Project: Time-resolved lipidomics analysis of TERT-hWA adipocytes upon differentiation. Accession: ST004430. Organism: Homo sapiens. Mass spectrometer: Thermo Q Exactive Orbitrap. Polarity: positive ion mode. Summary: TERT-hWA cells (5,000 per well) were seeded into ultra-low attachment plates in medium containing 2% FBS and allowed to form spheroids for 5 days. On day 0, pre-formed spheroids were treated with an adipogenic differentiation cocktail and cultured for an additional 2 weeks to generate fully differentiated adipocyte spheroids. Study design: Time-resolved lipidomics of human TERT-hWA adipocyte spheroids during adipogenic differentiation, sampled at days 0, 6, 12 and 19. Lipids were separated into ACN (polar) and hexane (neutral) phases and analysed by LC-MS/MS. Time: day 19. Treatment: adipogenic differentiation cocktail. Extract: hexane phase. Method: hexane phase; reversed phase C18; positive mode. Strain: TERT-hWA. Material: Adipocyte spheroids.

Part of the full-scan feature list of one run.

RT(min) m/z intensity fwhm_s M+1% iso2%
28.16 478.3899 2.2e5 720 41 -
28.16 403.2330 1.2e5 1041 - -
28.16 295.2268 1.1e5 818 - -
28.16 500.2438 6.2e4 92 - -
28.16 470.3334 4.0e4 52 - -
28.20 260.1940 8.7e4 707 - -
28.20 322.8686 8.7e4 276 - -
28.20 291.8717 7.6e4 453 - -
28.20 276.2174 5.7e4 402 - -
28.20 295.1156 5.6e4 134 - -
28.20 668.4530 5.4e4 24 - -
28.20 363.3109 4.8e4 120 - -
28.25 365.9192 1.3e5 218 - -
28.25 380.2799 1.1e5 459 - -
28.25 359.8592 9.3e4 630 - -
28.25 319.2845 6.5e4 464 - -
28.25 363.2311 5.7e4 136 - -
28.25 390.8560 5.4e4 149 - -
28.25 286.2744 4.1e4 29 - -
28.29 273.1849 2.5e5 718 - -
28.29 314.1962 1.5e5 796 - -
28.29 750.5593 1.1e5 782 - -
28.29 277.1417 8.9e4 513 - -
28.29 285.9648 8.1e4 483 - -
28.29 288.1807 6.7e4 597 - -
28.29 832.2414 4.6e4 16 - -
28.29 270.9780 4.1e4 16 - -
28.33 411.1726 1.2e5 715 - -
28.33 567.5744 4.4e4 26 - -
28.38 303.2897 6.9e4 600 - -
28.38 326.3420 5.6e4 155 - -
28.38 289.1778 5.3e4 79 - -
28.42 568.3250 4.6e4 18 - -
28.47 321.2407 7.2e4 589 - -
28.47 260.1495 6.3e4 168 - -
28.47 434.7807 6.1e4 203 - -
28.47 291.1942 4.6e4 52 - -
28.47 682.8067 4.1e4 24 - -
28.51 281.2476 1.1e5 907 - -
28.51 493.4451 5.3e4 71 - -
28.51 361.8562 5.2e4 110 - -
28.51 356.3889 4.7e4 66 - -
28.51 362.2165 4.4e4 21 - -
28.55 305.2529 1.4e5 435 - -
28.55 339.1418 6.2e4 369 - -
28.55 284.2223 5.3e4 191 - -
28.60 306.3006 1.7e5 723 - -
28.60 773.2758 5.1e4 50 - -
28.64 251.0005 1.6e5 643 - -
28.64 272.2587 7.4e4 568 - -
28.64 300.2169 6.8e4 194 - -
28.64 280.1756 4.9e4 21 - -
28.64 346.2226 3.9e4 29 - -
28.68 321.2057 5.9e4 444 - -
28.68 429.3194 5.8e4 34 - -
28.68 378.2128 5.6e4 297 - -
28.68 293.8687 4.7e4 37 - -
28.68 323.1470 4.6e4 13 - -
28.68 555.1775 4.4e4 26 - -
28.73 304.3001 5.2e4 123 - -
28.73 432.2813 5.2e4 76 - -
28.73 504.8499 4.9e4 37 - -
28.73 290.9525 4.5e4 21 - -
28.77 260.1860 1.6e5 718 - -
28.77 251.1268 1.0e5 667 - -
28.82 330.9002 1.9e5 430 - -
28.82 300.2021 1.2e5 1124 - -
28.82 379.2527 5.4e4 31 - -
28.82 464.2929 5.0e4 50 - -
28.82 384.3472 5.0e4 152 - -
28.86 400.2975 8.6e4 459 - -
28.90 255.2321 1.6e5 1049 - -
28.90 300.2169 4.8e4 81 - -
28.90 336.9026 4.0e4 18 - -
28.95 302.1964 1.6e5 734 - -
28.95 266.8499 7.0e4 186 - -
28.95 519.3608 5.3e4 58 - -
28.95 538.1451 5.1e4 34 - -
29.03 456.8473 7.7e4 419 - -
29.03 258.1704 4.9e4 94 - -
29.03 252.0508 4.2e4 24 - -
29.08 310.2006 6.1e4 71 - -
29.08 274.1885 5.6e4 218 - -
29.08 465.3776 5.6e4 165 - -
29.08 399.3474 5.3e4 18 - -
29.08 355.2819 5.0e4 81 - -
29.08 419.3523 4.1e4 16 - -
29.12 584.4740 1.3e5 796 - -
29.12 285.2426 8.2e4 861 - -
29.12 332.8972 6.8e4 395 - -
29.17 362.2271 4.8e4 42 - -
29.17 439.8723 4.7e4 34 - -
29.17 385.1839 3.9e4 16 - -
29.21 366.2528 7.2e4 73 - -
29.21 585.3761 5.7e4 120 - -
29.21 267.2686 4.7e4 50 - -
29.21 290.1601 4.7e4 16 - -
29.25 832.2410 4.2e4 31 - -
29.30 279.1797 1.2e5 793 - -
29.30 427.8470 9.2e4 651 - -
